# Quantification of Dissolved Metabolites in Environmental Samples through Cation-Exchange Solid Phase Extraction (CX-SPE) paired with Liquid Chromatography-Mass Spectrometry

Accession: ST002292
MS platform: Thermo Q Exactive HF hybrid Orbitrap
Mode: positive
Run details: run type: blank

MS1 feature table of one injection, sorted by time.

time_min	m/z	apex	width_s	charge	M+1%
2.27	134.071	4.9e4	31	-	-
2.27	195.134	4.9e4	6	-	-
2.27	186.092	4.6e4	5	-	-
2.27	329.171	4.5e4	6	-	-
2.27	128.071	3.9e4	26	-	-
2.27	406.189	3.8e4	4	-	-
2.27	154.098	3.8e4	20	-	-
2.27	153.066	3.6e4	8	-	-
2.27	169.097	3.5e4	22	-	-
2.27	147.092	3.4e4	4	-	-
2.27	164.093	3.4e4	7	-	-
2.27	250.107	3.3e4	6	-	-
2.27	266.139	3.3e4	5	-	-
2.27	167.093	3.2e4	10	-	-
2.27	246.134	3.2e4	25	-	-
2.27	140.071	3.1e4	21	-	-
2.27	232.155	3.1e4	6	-	-
2.27	139.098	2.9e4	14	-	-
2.27	108.081	2.9e4	36	-	-
2.27	101.080	2.8e4	14	-	-
2.27	84.045	2.8e4	39	-	-
2.27	185.129	2.6e4	27	-	-
2.27	256.155	2.4e4	10	-	-
2.27	86.097	2.4e4	21	-	-
2.28	422.184	1.0e5	25	-	-
2.28	253.128	9.9e4	5	-	-
2.28	394.190	9.5e4	7	-	-
2.28	163.098	9.1e4	6	-	-
2.28	142.098	8.0e4	7	-	-
2.28	578.275	6.8e4	26	-	-
2.28	192.096	6.2e4	6	-	-
2.28	506.206	5.1e4	13	-	-
2.28	82.066	4.4e4	14	-	-
2.28	280.121	4.1e4	34	-	-
2.28	281.150	3.8e4	17	-	-
2.28	444.168	3.8e4	7	-	-
2.28	155.082	3.7e4	21	-	-
2.28	95.050	2.9e4	25	-	-
2.28	102.067	2.8e4	37	-	-
2.30	421.200	8.5e4	66	-	-
2.30	505.221	7.6e4	15	-	-
2.30	315.301	4.5e4	21	-	-
2.30	140.118	3.4e4	24	-	-
2.30	479.146	3.3e4	13	-	-
2.31	656.253	1.0e5	23	1	30
2.31	339.621	9.3e4	125	-	-
2.31	336.147	8.6e4	15	-	-
2.31	438.179	5.7e4	18	-	-
2.31	158.081	2.9e4	18	-	-
2.31	298.176	2.8e4	107	-	-
2.31	453.190	2.3e4	13	-	-
2.33	198.124	5.9e4	28	-	-
2.33	190.108	5.5e4	34	-	-
2.33	126.077	4.0e4	10	-	-
2.33	143.118	3.2e4	23	-	-
2.33	132.056	2.1e4	50	-	-
2.33	181.109	1.7e4	7	-	-
2.34	461.139	5.0e4	25	-	-
2.34	251.055	4.0e4	21	-	-
2.34	445.667	3.7e4	25	-	-
2.34	252.049	3.6e4	70	-	-
2.34	119.061	3.5e4	10	-	-
2.34	226.211	3.2e4	22	-	-
2.34	211.294	3.1e4	38	-	-
2.34	524.216	3.0e4	28	-	-
2.34	102.055	2.1e4	24	-	-
2.36	382.201	3.9e4	27	-	-
2.36	369.101	1.9e4	27	-	-
2.38	398.125	4.1e4	109	-	-
2.38	550.709	3.4e4	30	-	-
2.38	114.066	2.7e4	67	-	-
2.38	243.134	2.1e4	5	-	-
2.38	121.076	2.0e4	10	-	-
2.38	91.042	1.8e4	29	-	-
2.39	105.045	1.1e5	24	-	-
2.39	329.280	4.5e4	43	-	-
2.39	216.096	2.9e4	15	-	-
2.39	150.113	2.7e4	30	-	-
2.41	156.077	3.8e4	54	-	-
2.41	410.183	2.7e4	28	-	-
2.41	579.688	2.3e4	22	-	-
2.41	198.185	2.3e4	5	-	-
2.41	113.084	2.2e4	14	-	-
2.41	225.123	1.9e4	10	-	-
2.42	160.097	8.4e4	24	-	-
2.42	275.117	8.2e4	17	-	-
2.42	166.975	7.4e4	51	-	-
2.42	252.137	3.7e4	30	-	-
2.42	391.190	3.5e4	35	-	-
2.42	227.304	2.7e4	15	-	-
2.42	202.975	2.4e4	12	-	-
2.42	318.300	2.2e4	7	-	-
2.42	134.097	2.0e4	14	-	-
2.42	82.053	1.7e4	11	-	-
2.44	230.248	6.7e4	49	-	-
2.44	229.118	6.1e4	28	-	-
2.44	258.170	5.1e4	15	-	-
2.44	385.197	2.7e4	23	-	-
2.44	439.211	2.6e4	19	-	-
2.44	217.089	2.4e4	10	-	-
